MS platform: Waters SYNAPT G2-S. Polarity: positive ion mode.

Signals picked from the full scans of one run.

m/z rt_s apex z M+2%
815.706 840 3.7e3 1 -
122.964 842 4.4e3 1 -
139.988 843 5.9e5 1 36
115.964 843 1.9e5 - -
165.991 843 1.5e5 1 35
116.972 843 1.5e5 1 36
100.956 843 1.0e5 1 11
124.964 843 8.4e4 1 38
117.959 843 6.1e4 - -
143.981 843 2.2e4 - -
184.001 843 1.3e4 - -
133.974 843 1.1e4 - -
451.155 843 8.1e3 1 39
128.961 843 7.1e3 - -
119.957 843 7.1e3 - -
138.980 843 6.6e3 - -
171.978 843 6.6e3 - -
169.984 843 6.0e3 - -
145.980 843 5.6e3 - -
108.518 843 5.1e3 - -
479.187 843 4.9e3 1 40
185.997 843 4.8e3 - -
100.510 843 4.7e3 - -
207.018 843 4.5e3 - -
156.991 843 4.3e3 - -
135.970 843 4.2e3 - -
243.884 843 4.0e3 - -
143.959 843 3.7e3 - -
198.940 844 1.0e4 - -
130.951 844 7.8e3 - -
120.965 844 6.6e3 - -
148.962 844 3.9e3 - -
216.914 844 3.3e3 - -
214.917 845 6.7e4 - -
229.893 845 3.0e4 - -
232.890 845 1.6e4 - -
234.886 845 6.3e3 - -
232.927 845 5.8e3 - -
121.967 845 3.6e3 - -
187.002 845 3.5e3 - -
230.891 845 3.4e3 - -
247.866 845 3.3e3 - -
112.967 846 1.6e4 - -
125.986 846 1.1e4 - -
140.962 846 5.9e3 - -
420.187 846 4.4e3 - -
184.885 846 4.0e3 - -
392.156 848 1.0e4 1 -
433.182 848 5.5e3 1 -
137.964 850 3.6e3 - -
182.962 851 3.7e3 - -
984.804 855 4.0e3 1 -
1100.545 855 3.7e3 1 -
984.851 856 4.1e3 1 -
1100.603 856 3.6e3 1 -
984.753 856 3.6e3 - -
1100.665 856 3.5e3 - -
1039.516 857 4.3e3 1 -
984.120 857 3.6e3 - -
131.930 870 5.1e3 1 36
